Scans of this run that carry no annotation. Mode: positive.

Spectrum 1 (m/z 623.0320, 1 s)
623.0314 [1.000]; 540.0062 [0.919]; 477.9897 [0.358]; 558.0168 [0.328]; 393.9693 [0.195]; 475.9946 [0.192]; 455.9874 [0.176]; 413.9762 [0.148]; 331.9543 [0.110]; 541.0083 [0.106]; 415.9731 [0.087]; 351.9612 [0.076]; 457.9858 [0.057]; 289.9425 [0.056]; 269.9379 [0.054]; 291.9394 [0.049]; 559.0179 [0.043]; 333.9508 [0.040]; 395.9698 [0.039]; 478.9921 [0.037]; 290.9272 [0.037]

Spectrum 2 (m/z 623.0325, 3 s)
623.0313 [1.000]; 540.0058 [0.739]; 477.9896 [0.295]; 558.0161 [0.228]; 455.9850 [0.152]; 475.9936 [0.137]; 393.9713 [0.123]; 541.0100 [0.093]; 415.9728 [0.093]; 413.9755 [0.084]; 351.9592 [0.070]; 331.9539 [0.064]; 457.9832 [0.050]; 353.9551 [0.041]; 478.9883 [0.039]; 289.9409 [0.037]; 395.9683 [0.034]

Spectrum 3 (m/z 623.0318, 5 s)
623.0320 [1.000]; 540.0056 [0.739]; 477.9882 [0.282]; 558.0145 [0.253]; 475.9937 [0.162]; 455.9881 [0.160]; 393.9709 [0.151]; 413.9764 [0.128]; 541.0118 [0.105]; 415.9739 [0.101]; 331.9548 [0.096]; 351.9615 [0.060]; 457.9801 [0.050]; 289.9438 [0.039]; 287.9499 [0.038]; 353.9547 [0.037]; 290.9313 [0.035]

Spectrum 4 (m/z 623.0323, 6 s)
623.0326 [1.000]; 540.0060 [0.786]; 477.9887 [0.328]; 558.0156 [0.281]; 475.9942 [0.170]; 455.9876 [0.135]; 393.9720 [0.132]; 541.0057 [0.104]; 413.9786 [0.091]; 415.9712 [0.076]; 331.9535 [0.074]; 351.9601 [0.060]; 457.9857 [0.043]; 478.9868 [0.039]; 559.0224 [0.038]; 291.9386 [0.037]; 329.9591 [0.037]

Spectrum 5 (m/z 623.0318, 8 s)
623.0324 [1.000]; 540.0059 [0.801]; 477.9881 [0.339]; 558.0159 [0.220]; 393.9717 [0.183]; 475.9958 [0.148]; 413.9799 [0.123]; 455.9883 [0.123]; 415.9727 [0.122]; 331.9547 [0.096]; 541.0082 [0.082]; 351.9583 [0.066]; 457.9821 [0.051]; 289.9420 [0.043]; 125.9910 [0.037]; 478.9878 [0.036]

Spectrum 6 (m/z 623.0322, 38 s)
623.0322 [1.000]; 540.0062 [0.865]; 477.9892 [0.287]; 558.0165 [0.243]; 475.9922 [0.171]; 393.9709 [0.149]; 415.9711 [0.110]; 455.9862 [0.108]; 413.9752 [0.093]; 331.9539 [0.091]; 351.9632 [0.085]; 541.0094 [0.076]; 289.9435 [0.057]; 457.9822 [0.055]; 395.9651 [0.041]; 329.9602 [0.041]; 125.9917 [0.038]; 269.9372 [0.036]

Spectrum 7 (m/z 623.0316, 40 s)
623.0325 [1.000]; 540.0054 [0.776]; 477.9897 [0.322]; 558.0146 [0.270]; 393.9716 [0.157]; 475.9905 [0.155]; 455.9873 [0.142]; 413.9788 [0.115]; 541.0114 [0.095]; 415.9711 [0.078]; 457.9816 [0.070]; 351.9600 [0.068]; 331.9544 [0.068]; 289.9424 [0.057]; 559.0170 [0.044]; 311.9502 [0.040]; 478.9859 [0.035]; 353.9590 [0.035]

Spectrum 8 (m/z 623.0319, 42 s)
623.0333 [1.000]; 540.0072 [0.773]; 477.9892 [0.330]; 558.0160 [0.272]; 475.9951 [0.164]; 393.9706 [0.157]; 413.9785 [0.120]; 455.9893 [0.120]; 415.9737 [0.118]; 541.0083 [0.086]; 351.9593 [0.073]; 331.9525 [0.065]; 289.9441 [0.049]

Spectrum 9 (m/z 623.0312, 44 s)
623.0322 [1.000]; 540.0059 [0.799]; 477.9884 [0.294]; 558.0171 [0.244]; 475.9955 [0.171]; 455.9875 [0.171]; 393.9732 [0.143]; 415.9722 [0.097]; 541.0087 [0.084]; 413.9777 [0.083]; 331.9540 [0.078]; 351.9612 [0.077]; 457.9827 [0.061]; 289.9458 [0.049]

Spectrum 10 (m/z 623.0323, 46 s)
623.0320 [1.000]; 540.0067 [0.864]; 558.0169 [0.302]; 477.9891 [0.257]; 393.9712 [0.191]; 475.9948 [0.180]; 455.9877 [0.166]; 413.9761 [0.110]; 415.9727 [0.106]; 541.0088 [0.098]; 331.9540 [0.074]; 351.9629 [0.066]; 457.9842 [0.055]; 289.9430 [0.053]; 559.0168 [0.043]; 291.9395 [0.042]; 391.9743 [0.042]; 353.9541 [0.039]

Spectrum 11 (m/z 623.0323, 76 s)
623.0318 [1.000]; 540.0059 [0.808]; 477.9900 [0.330]; 558.0176 [0.300]; 475.9922 [0.165]; 393.9706 [0.152]; 413.9764 [0.120]; 541.0088 [0.115]; 455.9870 [0.112]; 415.9736 [0.106]; 331.9556 [0.064]; 351.9606 [0.063]; 395.9647 [0.048]; 457.9887 [0.047]; 478.9862 [0.043]; 269.9388 [0.041]

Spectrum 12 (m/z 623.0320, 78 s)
623.0332 [1.000]; 540.0059 [0.777]; 477.9894 [0.309]; 558.0175 [0.261]; 393.9695 [0.177]; 455.9879 [0.159]; 475.9951 [0.158]; 415.9733 [0.112]; 541.0095 [0.104]; 413.9763 [0.093]; 331.9553 [0.090]; 457.9841 [0.060]; 351.9647 [0.056]; 287.9488 [0.042]; 353.9553 [0.040]; 289.9436 [0.040]; 291.9390 [0.037]

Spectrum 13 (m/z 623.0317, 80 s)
623.0319 [1.000]; 540.0054 [0.772]; 477.9905 [0.322]; 558.0166 [0.259]; 475.9930 [0.160]; 393.9700 [0.152]; 455.9873 [0.151]; 413.9781 [0.132]; 415.9713 [0.113]; 541.0070 [0.107]; 331.9547 [0.088]; 457.9803 [0.062]; 351.9607 [0.058]; 353.9562 [0.047]; 478.9904 [0.046]; 333.9483 [0.036]; 289.9475 [0.035]

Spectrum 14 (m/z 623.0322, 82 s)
623.0323 [1.000]; 540.0065 [0.809]; 558.0151 [0.284]; 477.9883 [0.280]; 393.9706 [0.164]; 455.9860 [0.153]; 475.9947 [0.145]; 415.9734 [0.113]; 541.0093 [0.105]; 413.9781 [0.087]; 331.9536 [0.074]; 289.9443 [0.067]; 457.9831 [0.058]; 351.9603 [0.055]; 269.9362 [0.053]; 291.9372 [0.037]

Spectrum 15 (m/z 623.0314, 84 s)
623.0317 [1.000]; 540.0062 [0.814]; 477.9888 [0.277]; 558.0157 [0.242]; 475.9945 [0.170]; 455.9843 [0.155]; 393.9704 [0.143]; 415.9712 [0.105]; 413.9751 [0.096]; 541.0094 [0.093]; 331.9529 [0.083]; 351.9615 [0.078]; 457.9863 [0.043]; 290.9301 [0.042]; 395.9683 [0.041]; 289.9413 [0.037]; 291.9407 [0.037]; 329.9591 [0.037]; 269.9359 [0.034]

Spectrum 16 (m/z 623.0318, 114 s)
623.0317 [1.000]; 540.0055 [0.788]; 477.9872 [0.316]; 558.0150 [0.262]; 475.9935 [0.156]; 393.9701 [0.133]; 455.9854 [0.132]; 541.0062 [0.112]; 413.9782 [0.086]; 331.9539 [0.080]; 415.9725 [0.073]; 373.9638 [0.047]; 289.9401 [0.046]; 351.9614 [0.045]; 287.9488 [0.039]; 478.9853 [0.038]; 353.9547 [0.035]; 395.9659 [0.035]

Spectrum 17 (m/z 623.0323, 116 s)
623.0316 [1.000]; 540.0071 [0.865]; 477.9893 [0.345]; 558.0159 [0.279]; 393.9719 [0.183]; 475.9933 [0.169]; 455.9883 [0.163]; 413.9790 [0.136]; 541.0090 [0.116]; 415.9718 [0.103]; 331.9542 [0.066]; 351.9592 [0.060]; 291.9409 [0.056]; 457.9841 [0.055]; 333.9468 [0.044]; 395.9685 [0.043]; 353.9566 [0.042]; 287.9489 [0.039]; 125.9916 [0.039]; 289.9448 [0.037]; 373.9644 [0.037]

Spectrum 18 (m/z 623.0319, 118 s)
623.0330 [1.000]; 540.0057 [0.818]; 477.9901 [0.325]; 558.0180 [0.310]; 475.9948 [0.184]; 455.9869 [0.165]; 393.9733 [0.143]; 415.9733 [0.136]; 413.9780 [0.135]; 541.0087 [0.101]; 331.9540 [0.073]; 351.9615 [0.069]; 457.9849 [0.055]; 289.9435 [0.045]; 478.9848 [0.042]; 333.9504 [0.041]; 269.9394 [0.040]; 329.9553 [0.037]

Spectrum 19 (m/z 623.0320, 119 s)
623.0323 [1.000]; 540.0063 [0.811]; 477.9904 [0.325]; 558.0181 [0.254]; 393.9719 [0.171]; 475.9934 [0.158]; 415.9724 [0.133]; 455.9872 [0.118]; 413.9786 [0.117]; 541.0101 [0.105]; 331.9538 [0.089]; 351.9616 [0.066]; 559.0196 [0.063]; 289.9453 [0.053]; 457.9858 [0.047]; 353.9564 [0.043]

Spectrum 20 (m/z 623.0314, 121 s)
623.0323 [1.000]; 540.0056 [0.726]; 477.9893 [0.305]; 558.0159 [0.239]; 475.9927 [0.186]; 393.9701 [0.184]; 455.9860 [0.146]; 415.9715 [0.115]; 541.0041 [0.080]; 331.9544 [0.077]; 413.9757 [0.076]; 351.9585 [0.063]; 289.9452 [0.058]; 457.9834 [0.045]; 478.9814 [0.040]; 291.9371 [0.034]

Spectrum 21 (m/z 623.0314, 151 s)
623.0313 [1.000]; 540.0060 [0.865]; 477.9888 [0.340]; 558.0137 [0.340]; 455.9855 [0.169]; 475.9922 [0.164]; 393.9726 [0.128]; 413.9769 [0.108]; 541.0100 [0.106]; 415.9721 [0.100]; 331.9531 [0.079]; 351.9618 [0.066]; 457.9850 [0.064]; 289.9450 [0.054]; 287.9507 [0.044]; 478.9881 [0.043]; 290.9288 [0.041]; 559.0168 [0.041]; 291.9403 [0.039]

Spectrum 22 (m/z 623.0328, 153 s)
623.0319 [1.000]; 540.0055 [0.826]; 477.9897 [0.362]; 558.0183 [0.245]; 455.9873 [0.162]; 475.9946 [0.146]; 393.9713 [0.145]; 541.0094 [0.100]; 413.9756 [0.099]; 415.9725 [0.092]; 351.9605 [0.066]; 331.9528 [0.065]; 289.9420 [0.063]; 457.9808 [0.046]; 395.9673 [0.045]; 329.9594 [0.043]; 290.9307 [0.041]; 559.0178 [0.041]

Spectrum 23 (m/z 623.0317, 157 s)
623.0319 [1.000]; 540.0060 [0.734]; 477.9894 [0.311]; 558.0172 [0.264]; 475.9943 [0.201]; 393.9715 [0.165]; 455.9894 [0.147]; 415.9745 [0.103]; 541.0077 [0.086]; 413.9749 [0.078]; 331.9567 [0.074]; 351.9600 [0.065]; 395.9675 [0.053]; 289.9456 [0.046]; 457.9811 [0.043]; 478.9880 [0.035]; 476.9961 [0.034]

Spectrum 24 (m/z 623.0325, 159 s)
623.0312 [1.000]; 540.0064 [0.773]; 477.9889 [0.280]; 558.0181 [0.277]; 475.9933 [0.162]; 393.9701 [0.155]; 455.9874 [0.151]; 415.9728 [0.112]; 331.9531 [0.093]; 413.9789 [0.082]; 541.0068 [0.067]; 351.9612 [0.065]; 395.9636 [0.050]; 457.9813 [0.049]; 478.9895 [0.040]; 289.9460 [0.036]

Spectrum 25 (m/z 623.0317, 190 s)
623.0328 [1.000]; 540.0064 [0.846]; 477.9901 [0.302]; 558.0151 [0.241]; 393.9715 [0.202]; 475.9951 [0.178]; 455.9885 [0.172]; 541.0090 [0.133]; 415.9734 [0.131]; 413.9780 [0.094]; 331.9531 [0.076]; 289.9444 [0.069]; 457.9850 [0.059]; 351.9592 [0.053]; 290.9286 [0.049]; 478.9849 [0.049]; 559.0209 [0.048]; 311.9517 [0.044]; 291.9412 [0.040]

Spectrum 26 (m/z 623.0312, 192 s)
623.0323 [1.000]; 540.0059 [0.903]; 477.9885 [0.321]; 558.0166 [0.284]; 393.9724 [0.198]; 475.9937 [0.170]; 455.9866 [0.151]; 415.9745 [0.119]; 413.9752 [0.097]; 331.9528 [0.088]; 541.0106 [0.085]; 289.9419 [0.052]; 351.9601 [0.046]; 478.9873 [0.044]; 353.9571 [0.038]

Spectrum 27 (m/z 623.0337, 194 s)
623.0317 [1.000]; 540.0066 [0.818]; 477.9902 [0.282]; 558.0159 [0.273]; 393.9715 [0.161]; 475.9936 [0.156]; 455.9881 [0.131]; 413.9762 [0.130]; 415.9724 [0.123]; 541.0096 [0.100]; 331.9534 [0.100]; 289.9431 [0.055]; 351.9585 [0.053]; 457.9808 [0.047]; 478.9878 [0.043]; 329.9621 [0.039]; 395.9698 [0.036]

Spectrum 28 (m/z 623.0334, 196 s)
623.0330 [1.000]; 540.0069 [0.786]; 558.0153 [0.318]; 477.9902 [0.307]; 475.9936 [0.189]; 455.9889 [0.163]; 393.9714 [0.161]; 415.9724 [0.120]; 413.9769 [0.116]; 541.0074 [0.088]; 331.9547 [0.084]; 351.9615 [0.057]; 457.9836 [0.047]; 289.9414 [0.041]; 333.9489 [0.041]; 287.9433 [0.039]; 352.9460 [0.036]

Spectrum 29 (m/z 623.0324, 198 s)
623.0316 [1.000]; 540.0058 [0.806]; 558.0170 [0.272]; 477.9885 [0.261]; 455.9862 [0.156]; 475.9930 [0.141]; 393.9708 [0.139]; 541.0085 [0.113]; 415.9724 [0.100]; 351.9598 [0.080]; 413.9753 [0.077]; 331.9559 [0.072]; 289.9413 [0.044]; 353.9552 [0.044]; 478.9840 [0.042]; 333.9477 [0.041]; 457.9810 [0.039]; 269.9394 [0.037]

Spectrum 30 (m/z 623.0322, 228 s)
623.0327 [1.000]; 540.0074 [0.783]; 477.9907 [0.269]; 558.0184 [0.224]; 475.9937 [0.145]; 541.0093 [0.117]; 455.9865 [0.111]; 393.9698 [0.106]; 413.9789 [0.104]; 415.9715 [0.086]; 331.9538 [0.084]; 351.9607 [0.074]; 289.9463 [0.047]; 353.9574 [0.037]; 269.9376 [0.037]; 395.9628 [0.037]; 287.9478 [0.034]; 559.0179 [0.034]

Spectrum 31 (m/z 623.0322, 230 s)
623.0324 [1.000]; 540.0063 [0.758]; 477.9896 [0.298]; 558.0176 [0.237]; 455.9885 [0.167]; 475.9945 [0.158]; 393.9715 [0.134]; 541.0078 [0.124]; 415.9734 [0.111]; 331.9541 [0.104]; 413.9763 [0.075]; 351.9589 [0.049]; 289.9428 [0.047]; 333.9485 [0.039]; 373.9621 [0.038]

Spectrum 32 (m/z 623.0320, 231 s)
623.0328 [1.000]; 540.0063 [0.787]; 477.9878 [0.275]; 558.0157 [0.228]; 393.9702 [0.151]; 475.9947 [0.123]; 455.9859 [0.123]; 415.9723 [0.101]; 541.0053 [0.092]; 413.9787 [0.071]; 331.9514 [0.062]; 351.9589 [0.062]; 457.9887 [0.047]; 395.9661 [0.045]; 289.9440 [0.043]; 291.9389 [0.040]; 353.9545 [0.036]

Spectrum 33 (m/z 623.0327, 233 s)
623.0317 [1.000]; 540.0061 [0.765]; 477.9904 [0.325]; 558.0151 [0.235]; 475.9928 [0.133]; 393.9696 [0.132]; 413.9771 [0.120]; 455.9886 [0.118]; 415.9711 [0.098]; 541.0113 [0.084]; 331.9554 [0.069]; 351.9613 [0.067]; 287.9481 [0.045]; 289.9419 [0.042]; 395.9665 [0.035]; 125.9913 [0.034]

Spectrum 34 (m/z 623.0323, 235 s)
623.0322 [1.000]; 540.0060 [0.791]; 477.9899 [0.299]; 558.0150 [0.230]; 393.9736 [0.179]; 475.9946 [0.164]; 455.9865 [0.139]; 541.0100 [0.131]; 413.9772 [0.105]; 415.9737 [0.104]; 331.9547 [0.097]; 351.9573 [0.087]; 457.9820 [0.050]; 269.9398 [0.047]; 349.9682 [0.047]; 478.9972 [0.044]; 125.9922 [0.044]; 123.0813 [0.039]; 333.9499 [0.036]

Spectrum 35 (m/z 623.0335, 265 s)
623.0327 [1.000]; 540.0062 [0.785]; 477.9894 [0.277]; 558.0168 [0.252]; 393.9717 [0.180]; 475.9951 [0.153]; 455.9856 [0.124]; 413.9774 [0.106]; 415.9713 [0.091]; 351.9603 [0.091]; 541.0075 [0.089]; 331.9550 [0.064]; 457.9843 [0.046]; 289.9471 [0.041]; 123.0812 [0.041]

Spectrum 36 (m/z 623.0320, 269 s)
623.0312 [1.000]; 540.0054 [0.908]; 558.0161 [0.322]; 477.9893 [0.289]; 455.9886 [0.188]; 393.9713 [0.173]; 475.9939 [0.167]; 415.9721 [0.145]; 413.9785 [0.102]; 541.0071 [0.091]; 331.9548 [0.072]; 351.9612 [0.066]; 123.0805 [0.063]; 289.9433 [0.052]; 290.9287 [0.050]; 457.9839 [0.048]; 269.9369 [0.047]; 125.9918 [0.041]; 323.1480 [0.038]

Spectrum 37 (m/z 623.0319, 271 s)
623.0326 [1.000]; 540.0065 [0.773]; 558.0163 [0.252]; 477.9902 [0.234]; 455.9888 [0.167]; 475.9917 [0.160]; 393.9735 [0.144]; 413.9756 [0.103]; 415.9702 [0.078]; 541.0051 [0.076]; 351.9603 [0.075]; 331.9543 [0.072]; 289.9443 [0.053]; 353.9594 [0.037]

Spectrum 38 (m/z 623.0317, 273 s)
623.0314 [1.000]; 540.0055 [0.806]; 477.9899 [0.315]; 558.0157 [0.279]; 393.9721 [0.196]; 475.9960 [0.182]; 455.9880 [0.179]; 415.9736 [0.121]; 413.9781 [0.120]; 541.0103 [0.119]; 331.9550 [0.086]; 457.9822 [0.065]; 351.9595 [0.054]; 123.0406 [0.038]

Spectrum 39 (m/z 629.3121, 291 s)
626.2532 [1.000]; 123.0806 [0.360]; 627.2560 [0.350]; 181.0845 [0.318]; 295.1524 [0.244]; 281.1038 [0.234]; 137.0576 [0.212]; 237.1130 [0.210]; 454.1812 [0.202]; 209.0790 [0.201]; 97.0640 [0.191]; 329.1615 [0.175]; 197.0809 [0.174]; 123.0410 [0.173]; 253.1052 [0.172]; 195.0990 [0.170]; 183.0614 [0.156]; 282.1060 [0.155]; 368.1435 [0.152]; 367.1553 [0.132]; 223.0965 [0.125]; 269.1347 [0.125]; 135.0793 [0.122]; 311.1442 [0.122]; 265.1064 [0.120]; 109.0648 [0.119]; 253.1412 [0.117]; 267.0870 [0.116]; 323.1450 [0.115]; 293.1334 [0.113]; 355.1773 [0.110]; 179.0668 [0.110]; 351.1790 [0.108]; 139.0760 [0.107]; 540.2123 [0.107]; 441.2096 [0.103]

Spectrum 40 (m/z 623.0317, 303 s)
623.0335 [1.000]; 540.0056 [0.731]; 558.0188 [0.270]; 477.9906 [0.249]; 393.9696 [0.166]; 475.9943 [0.142]; 415.9726 [0.108]; 413.9796 [0.104]; 455.9897 [0.101]; 331.9541 [0.081]; 541.0083 [0.074]; 351.9594 [0.065]; 559.0234 [0.058]; 289.9442 [0.056]; 457.9843 [0.054]; 329.9598 [0.040]; 123.0818 [0.040]; 269.9343 [0.039]; 290.9307 [0.036]

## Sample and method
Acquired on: impact HD
Study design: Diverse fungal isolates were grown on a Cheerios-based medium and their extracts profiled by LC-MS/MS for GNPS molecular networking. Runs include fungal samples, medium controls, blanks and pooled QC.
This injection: run type: blank
Study: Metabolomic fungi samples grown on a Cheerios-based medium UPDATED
